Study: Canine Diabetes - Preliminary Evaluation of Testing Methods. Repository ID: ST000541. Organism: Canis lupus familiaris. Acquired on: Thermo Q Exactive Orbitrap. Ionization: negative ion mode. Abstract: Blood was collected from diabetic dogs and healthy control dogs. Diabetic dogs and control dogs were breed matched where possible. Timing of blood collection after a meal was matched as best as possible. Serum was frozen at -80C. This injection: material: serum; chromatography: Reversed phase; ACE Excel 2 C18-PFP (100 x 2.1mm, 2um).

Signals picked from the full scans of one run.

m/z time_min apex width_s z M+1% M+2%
190.9478 11.34 5.2e4 4 - - -
88.9877 11.37 1.5e5 4 - - -
152.0354 11.37 4.4e4 6 - - -
90.9332 11.37 3.6e4 31 - - -
359.1894 11.38 6.8e4 7 1 25 -
245.1182 11.40 1.8e5 3 - - -
349.1020 11.41 2.2e5 4 1 18 -
390.0690 11.41 5.9e4 3 - - -
468.0856 11.41 4.1e4 3 - - -
289.0693 11.41 3.7e4 6 - - -
91.0547 11.42 4.4e5 3 - - -
400.0985 11.42 3.8e5 4 - - -
310.1295 11.42 2.2e5 3 - - -
362.1001 11.42 1.9e5 4 - - -
389.9963 11.42 1.4e5 3 - - -
462.0698 11.42 1.1e5 3 - - -
410.0532 11.42 1.0e5 3 - - -
360.1111 11.42 8.9e4 3 - - -
366.0494 11.42 8.2e4 3 - - -
98.9955 11.42 6.6e4 3 - - -
348.1669 11.42 5.9e4 3 - - -
118.0661 11.42 4.8e4 3 - - -
315.1805 11.44 2.0e5 3 - - -
339.1116 11.45 4.0e5 4 - - -
186.0562 11.45 3.3e5 3 1 12 -
349.1401 11.45 2.4e5 2 - - -
341.1090 11.45 1.2e5 3 - - -
375.2025 11.45 3.9e4 7 - - -
361.0939 11.46 4.5e5 4 - - -
142.0660 11.46 3.6e5 3 1 12 -
433.0930 11.46 3.0e5 3 - - -
439.1097 11.46 2.6e5 3 1 25 -
399.1224 11.46 1.4e5 3 - - -
363.0909 11.46 1.3e5 3 - - -
449.0650 11.46 9.9e4 3 - - -
155.1077 11.46 5.2e4 3 - - -
201.1498 11.46 3.5e4 2 - - -
107.0250 11.49 3.8e4 36 - - -
248.9802 11.50 3.2e5 4 - - -
243.1600 11.50 2.8e5 4 - - -
92.0250 11.50 1.5e5 67 - - -
119.9470 11.50 1.3e5 64 - - -
294.9855 11.50 1.3e5 4 - - -
265.1426 11.50 3.4e4 5 - - -
277.1443 11.52 1.4e5 4 - - -
387.2865 11.52 1.3e5 4 1 26 -
323.1499 11.52 7.2e4 3 - - -
249.1132 11.52 4.2e4 3 - - -
263.1287 11.55 9.1e4 4 - - -
331.2490 11.55 7.8e4 4 - - -
256.9347 11.55 5.3e4 6 - - -
232.9146 11.55 5.2e4 61 - - -
513.2453 11.56 1.0e5 3 - - -
310.9310 11.56 7.8e4 66 - - -
503.2168 11.56 6.1e4 3 - - -
146.9660 11.58 1.3e5 64 - - -
197.9631 11.58 9.2e4 63 - - -
179.0712 11.61 5.0e4 6 - - -
248.0903 11.62 1.2e5 4 - - -
251.0924 11.64 6.2e4 3 - - -
207.1026 11.64 6.1e4 3 - - -
397.2206 11.65 2.8e5 5 1 21 -
253.1445 11.65 1.6e5 3 - - -
88.9877 11.65 1.2e5 25 - - -
365.2099 11.65 1.2e5 5 1 20 31
255.1601 11.65 9.3e4 7 1 11 -
225.0769 11.65 7.6e4 5 1 13 -
387.1920 11.65 4.2e4 4 1 22 -
465.2084 11.65 4.1e4 5 - - -
459.1913 11.65 3.9e4 4 - - -
195.9129 11.68 1.3e5 4 - - -
197.9100 11.68 1.2e5 4 - - -
92.9278 11.68 6.2e4 98 - - -
199.9070 11.68 3.4e4 4 - - -
584.3568 11.70 2.5e5 5 1 33 7
331.2493 11.70 1.1e5 5 1 23 -
201.1496 11.70 8.7e4 7 - - -
170.9442 11.70 6.4e4 91 - - -
482.2945 11.70 5.9e4 5 1 35 -
500.2784 11.71 4.6e4 6 1 24 -
311.2228 11.71 3.8e4 4 - - -
148.0516 11.73 4.3e4 27 - - -
214.0874 11.74 2.1e5 3 - - -
335.1864 11.75 1.0e5 3 1 25 -
445.2962 11.75 5.1e4 3 - - -
273.1457 11.77 4.7e4 3 - - -
255.0662 11.78 1.8e5 3 - - -
311.1864 11.78 1.6e5 4 - - -
193.0869 11.78 7.2e4 3 - - -
325.2019 11.81 1.1e5 3 - - -
187.1339 11.83 2.3e5 11 1 10 -
179.0561 11.84 3.7e5 4 - - -
215.0328 11.84 3.7e5 4 - - -
225.0616 11.84 2.2e5 4 - - -
104.9537 11.84 1.9e5 98 - - -
217.0295 11.84 1.2e5 4 - - -
101.0242 11.84 1.0e5 7 - - -
113.0241 11.84 6.0e4 38 - - -
119.0357 11.84 4.7e4 10 - - -
94.9247 11.84 4.3e4 76 - - -
287.2228 11.84 4.2e4 3 - - -
257.1758 11.84 3.4e4 5 - - -
102.9566 11.86 4.8e5 99 - - -
311.2228 11.86 1.4e5 4 1 20 -
207.1389 11.86 1.3e5 4 - - -
241.1445 11.86 3.9e4 10 - - -
201.9912 11.87 1.4e5 4 - - -
203.9882 11.87 4.3e4 5 - - -
331.2491 11.89 9.9e4 3 - - -
307.1550 11.90 8.6e4 3 - - -
316.9477 11.90 5.9e4 90 - - -
378.9182 11.90 3.3e4 68 - - -
258.9157 11.91 6.8e4 100 - - -
121.9441 11.91 4.5e4 65 - - -
117.0193 11.93 4.9e4 6 - - -
238.9316 11.93 4.7e4 91 - - -
207.9311 11.94 4.2e4 96 - - -
314.1609 11.96 1.7e5 3 - - -
180.8996 11.96 9.0e4 101 - - -
240.0878 11.96 9.0e4 3 - - -
197.0819 11.96 4.5e4 3 - - -
199.1339 11.96 4.4e4 8 - - -
220.9413 11.97 3.8e4 9 - - -
257.1758 12.00 1.2e5 5 1 16 -
309.1708 12.01 3.7e5 4 1 18 -
183.1026 12.01 5.0e4 4 - - -
213.1496 12.03 6.4e4 4 - - -
251.1289 12.05 4.8e4 4 - - -
214.0874 12.06 3.5e5 3 - - -
166.0510 12.06 3.8e4 5 - - -
244.9080 12.07 4.6e5 7 1 9 101
265.1444 12.07 2.9e5 4 - - -
248.9020 12.07 1.5e5 7 1 9 9
279.1600 12.07 6.5e4 4 - - -
313.2384 12.07 4.5e4 4 - - -
236.1417 12.09 7.3e4 4 - - -
177.0920 12.11 7.0e4 4 - - -
114.9898 12.11 6.0e4 258 - - -
211.1339 12.11 3.5e4 6 - - -
361.1632 12.12 4.0e5 4 1 19 -
236.1056 12.12 1.4e5 4 - - -
221.1543 12.12 1.3e5 4 - - -
329.1524 12.12 1.2e5 4 - - -
395.2440 12.12 9.5e4 4 - - -
273.2072 12.12 7.9e4 4 - - -
204.9464 12.12 7.7e4 8 - - -
220.1460 12.12 5.7e4 4 - - -
431.2207 12.12 4.8e4 4 - - -
206.9434 12.12 4.4e4 9 - - -
295.1557 12.12 3.6e4 4 - - -
423.1336 12.12 3.6e4 4 - - -
165.0557 12.13 4.0e4 4 - - -
377.1580 12.16 8.1e4 4 - - -
169.1233 12.16 5.7e4 4 - - -
129.9758 12.18 2.4e5 100 - - -
113.9890 12.18 1.6e5 419 - - -
207.1389 12.19 2.3e5 4 1 14 -
500.2784 12.19 6.0e4 6 - - -
243.1964 12.21 6.8e4 4 - - -
307.1552 12.22 4.0e4 3 - - -
136.8947 12.24 9.2e4 75 - - -
82.9536 12.24 6.3e4 99 - - -
313.2384 12.26 1.7e5 4 1 19 -
248.9603 12.26 1.7e5 99 - - -
287.2228 12.28 6.1e4 3 - - -
355.1761 12.31 3.3e4 3 - - -
343.2125 12.32 5.7e4 3 - - -
435.2962 12.34 2.7e5 4 1 24 -
425.2677 12.34 8.5e4 4 - - -
500.2783 12.35 1.0e5 5 1 27 -
215.1651 12.38 9.2e4 16 1 16 -
512.2993 12.38 6.7e4 3 - - -
309.1707 12.42 2.2e5 6 1 20 -
378.2414 12.42 1.3e5 3 - - -
277.1807 12.42 8.9e4 4 1 16 -
287.2229 12.42 5.5e4 3 - - -
313.2384 12.44 6.9e4 4 - - -
90.9332 12.45 7.2e4 59 - - -
271.1914 12.48 9.6e4 3 - - -
498.2626 12.48 4.5e4 3 - - -
309.1706 12.51 4.0e5 4 1 23 -
315.2538 12.51 6.6e4 4 - - -
377.1580 12.51 3.4e4 4 - - -
488.2380 12.53 8.1e4 6 1 31 -
228.1030 12.53 7.4e4 3 - - -
283.1914 12.53 4.1e4 3 - - -
437.2404 12.54 1.0e5 4 1 22 -
524.2779 12.54 4.1e4 6 1 30 -
586.3149 12.55 3.4e5 3 1 34 -
328.9036 12.55 4.8e4 80 - - -
580.2869 12.55 4.4e4 4 - - -
191.1077 12.57 4.1e5 4 1 12 -
526.2936 12.57 3.6e4 5 1 33 -
107.0442 12.58 5.4e4 11 - - -
149.0467 12.58 3.3e4 10 - - -
500.2784 12.60 2.0e5 6 1 27 -
435.2500 12.61 1.8e5 4 - - -
307.1162 12.61 9.6e4 4 - - -
498.2625 12.61 9.3e4 4 - - -
195.1390 12.61 5.6e4 4 - - -
255.1964 12.61 3.9e4 4 - - -
140.9861 12.63 1.6e5 418 - - -
538.3150 12.64 1.8e5 5 1 27 -
300.0669 12.64 7.1e4 3 - - -
290.0382 12.64 4.1e4 3 - - -
562.3149 12.66 2.1e5 3 1 33 -
112.9986 12.67 1.4e5 45 - - -
654.3023 12.68 7.3e4 3 - - -
346.9744 12.68 4.1e4 9 - - -
412.9664 12.70 4.7e5 8 1 9 -
368.9763 12.70 2.2e5 8 1 9 -
269.2121 12.71 4.2e4 3 - - -
556.3262 12.71 4.0e4 3 - - -
239.1288 12.73 1.3e5 3 - - -
588.3305 12.74 4.5e5 5 1 30 7
261.1130 12.74 2.5e5 3 - - -
476.2781 12.74 4.2e4 3 - - -
524.2783 12.74 3.6e4 3 - - -
656.3184 12.74 3.4e4 5 - - -
500.2785 12.75 2.9e5 3 1 30 -
329.1524 12.75 9.0e4 4 - - -
564.3306 12.77 2.9e5 5 1 33 8
393.1009 12.77 1.6e5 3 - - -
383.2416 12.77 7.7e4 4 - - -
118.9237 12.77 6.2e4 41 - - -
313.0784 12.78 3.6e5 4 1 26 13
619.2893 12.78 5.7e4 7 1 36 -
396.0002 12.78 3.8e4 4 - - -
359.0835 12.78 3.4e4 4 - - -
606.3026 12.80 1.0e5 4 1 36 -
528.2833 12.80 5.1e4 3 1 23 -
347.1838 12.83 1.3e5 3 - - -
526.2932 12.83 5.5e4 5 1 27 -
476.2781 12.88 3.8e5 3 1 25 5
214.0510 12.88 4.3e4 3 - - -
249.1494 12.90 8.7e4 3 - - -
544.2676 12.90 3.8e4 6 - - -
279.1964 12.91 8.9e4 3 - - -
229.1808 12.91 3.7e4 5 - - -
524.2782 12.93 3.1e5 3 1 31 -
249.1130 12.93 1.3e5 4 - - -
263.1651 12.94 1.1e5 4 - - -
383.2413 12.96 2.4e5 3 - - -
285.2069 12.96 1.4e5 3 - - -
351.2305 12.96 1.0e5 3 - - -
353.2275 12.96 3.7e4 3 - - -
632.3181 12.97 2.5e5 4 1 29 -
554.3016 12.97 1.5e5 4 1 30 35
636.2608 12.97 1.0e5 4 1 46 -
526.2914 12.97 4.6e4 4 - - -
120.9077 12.97 4.2e4 60 - - -
163.8974 12.98 4.4e5 73 - - -
119.9075 12.98 3.6e5 73 - - -
295.1549 12.98 2.6e5 3 - - -
165.8944 12.98 1.5e5 76 - - -
656.3181 12.98 1.5e5 4 1 35 -
121.9047 12.98 1.2e5 72 - - -
578.3021 12.98 8.4e4 4 1 34 -
660.2612 12.98 6.7e4 3 - - -
164.8972 12.98 5.7e4 57 - - -
309.2071 12.98 4.1e4 4 - - -
612.3304 13.00 2.6e5 4 1 38 -
243.1962 13.01 3.5e4 3 - - -
524.2782 13.04 4.4e5 3 1 27 -
544.2657 13.04 1.5e5 3 - - -
526.3162 13.04 1.4e5 4 1 25 -
576.2034 13.04 7.3e4 3 - - -
255.1601 13.07 1.1e5 4 - - -
211.1704 13.07 7.7e4 4 - - -
174.8870 13.07 7.0e4 31 - - -
256.8462 13.07 4.2e4 9 - - -
299.9189 13.07 3.6e4 49 - - -
265.1477 13.10 4.3e5 9 1 12 4
297.1528 13.10 1.6e5 25 - - -
313.2384 13.10 7.5e4 3 - - -
680.3177 13.10 3.5e4 3 - - -
656.3180 13.11 2.2e5 4 1 38 -
578.3018 13.11 1.6e5 4 1 30 34
660.2615 13.11 1.2e5 4 1 42 -
174.9260 13.11 1.0e5 21 1 15 -
528.3055 13.11 5.9e4 5 - - -
636.2611 13.13 4.5e5 4 1 40 10
504.3035 13.13 2.1e5 3 1 19 -
526.2930 13.13 1.1e5 3 - - -
712.2622 13.13 8.0e4 4 1 36 47
147.9268 13.13 7.8e4 141 - - -
700.3057 13.13 7.2e4 5 1 41 -
130.9362 13.13 7.1e4 8 - - -
622.2887 13.13 6.3e4 5 1 21 40
101.9410 13.13 6.2e4 39 - - -
171.9318 13.13 5.0e4 7 - - -
704.2487 13.13 4.4e4 5 1 72 -
148.0516 13.13 4.2e4 4 - - -
85.9460 13.13 4.2e4 7 - - -
157.0117 13.13 4.1e4 6 - - -
121.0519 13.13 3.3e4 9 - - -
361.1631 13.14 8.8e4 4 - - -
279.1964 13.15 4.2e5 3 1 19 -
347.1832 13.15 4.2e4 3 - - -
298.1561 13.15 3.7e4 24 - - -
295.2277 13.18 2.9e5 3 - - -
224.0927 13.18 2.5e5 3 - - -
266.1032 13.20 7.5e4 4 - - -
614.3462 13.21 2.3e5 4 1 33 8
277.1807 13.24 1.9e5 3 - - -
146.9659 13.24 8.9e4 23 - - -
119.9469 13.24 8.0e4 24 - - -
526.2936 13.25 1.6e5 4 1 27 -
452.2783 13.25 1.1e5 3 - - -
197.9630 13.25 5.0e4 23 - - -
271.2278 13.27 3.0e5 3 1 18 -
313.2384 13.27 7.8e4 3 1 23 -
552.3308 13.27 5.7e4 5 1 32 -
239.0677 13.27 4.4e4 3 - - -
92.0250 13.30 1.6e5 52 - - -
299.9190 13.30 3.7e4 24 - - -
96.9693 13.31 1.1e5 8 - - -
90.9332 13.31 9.9e4 25 - - -
176.8842 13.31 3.7e4 23 - - -
308.0751 13.31 3.5e4 3 - - -
590.3460 13.32 1.3e5 4 1 28 -
116.8940 13.32 6.2e4 8 - - -
300.0668 13.34 6.2e4 3 - - -
682.3339 13.34 5.7e4 3 - - -
271.0643 13.34 4.5e4 3 - - -
686.2761 13.34 4.0e4 3 1 34 -
612.2609 13.37 1.2e5 4 1 41 -
530.3015 13.37 1.1e5 4 1 33 37
528.3092 13.37 5.9e4 5 1 43 -
608.3178 13.38 1.5e5 4 1 29 -
502.2940 13.38 4.4e4 3 - - -
321.1738 13.38 3.3e4 9 - - -
269.1311 13.39 1.2e5 50 - - -
311.2227 13.41 1.6e5 4 - - -
520.2653 13.44 5.5e4 4 - - -
478.2940 13.47 1.5e5 4 1 25 -
658.3339 13.47 3.8e4 3 - - -
145.9417 13.48 1.2e5 211 - - -
528.3090 13.48 6.6e4 4 - - -
271.2278 13.48 5.2e4 4 - - -
309.1740 13.50 1.2e5 9 1 15 -
199.8508 13.50 4.8e4 23 - - -
509.1241 13.50 3.8e4 22 - - -
286.8411 13.50 3.4e4 23 - - -
295.2278 13.52 8.0e4 3 - - -
345.1319 13.54 8.2e4 3 - - -
480.3033 13.55 2.1e5 4 1 31 -
297.2433 13.55 9.4e4 4 - - -
610.2675 13.55 4.2e4 5 - - -
640.2546 13.55 4.0e4 4 - - -
676.3061 13.56 1.1e5 4 1 31 -
688.2607 13.56 1.0e5 5 1 33 45
680.2485 13.56 9.9e4 5 1 56 -
598.2894 13.56 7.0e4 5 1 15 36
557.3218 13.56 3.8e4 5 - - -
638.2776 13.58 5.4e4 4 - - -
614.3464 13.58 4.7e4 3 - - -
112.9987 13.59 1.1e5 5 - - -
528.3100 13.59 8.2e4 3 - - -
295.2277 13.59 8.1e4 3 - - -
634.3331 13.59 5.9e4 4 1 30 -
269.1757 13.62 7.7e4 4 - - -
246.8862 13.62 5.0e4 94 - - -
271.2278 13.62 4.4e4 3 - - -
119.9469 13.64 6.7e4 61 - - -
353.2003 13.64 6.7e4 9 1 25 -
546.2813 13.64 5.9e4 3 - - -
578.2187 13.64 5.8e4 3 - - -
362.8753 13.66 6.7e4 134 - - -
259.0357 13.66 3.8e4 3 - - -
616.3615 13.69 8.3e4 4 1 38 -
365.2305 13.69 6.5e4 3 - - -
719.5344 13.69 5.1e4 64 - - -
313.2386 13.69 4.5e4 3 - - -
256.0978 13.69 4.4e4 3 - - -
397.2262 13.69 4.3e4 8 - - -
590.3461 13.69 4.1e4 4 - - -
311.1686 13.70 4.2e5 28 1 18 -
112.9986 13.70 1.2e5 9 - - -
528.3095 13.73 6.2e4 3 1 48 -
634.3338 13.75 4.9e5 5 1 34 7
556.3175 13.75 3.2e5 5 1 29 36
506.3192 13.75 9.9e4 5 - - -
714.2770 13.75 7.8e4 4 - - -
706.2643 13.75 7.5e4 5 1 53 -
624.3045 13.75 5.8e4 4 - - -
702.3220 13.75 5.8e4 5 1 34 -
116.7950 13.75 4.1e4 4 - - -
271.2279 13.77 5.2e4 3 - - -
222.0771 13.77 4.3e4 4 - - -
526.3516 13.79 1.1e5 5 1 31 -
157.0518 13.79 4.1e4 6 - - -
616.3622 13.83 2.2e5 4 1 34 -
189.9315 13.84 1.8e5 188 - - -
232.9323 13.86 4.3e4 117 - - -
608.3573 13.86 4.0e4 3 - - -
187.9418 13.87 8.6e4 156 - - -
117.0607 13.87 5.3e4 7 - - -
313.2386 13.89 5.5e4 4 - - -
99.9254 13.90 2.5e5 89 - - -
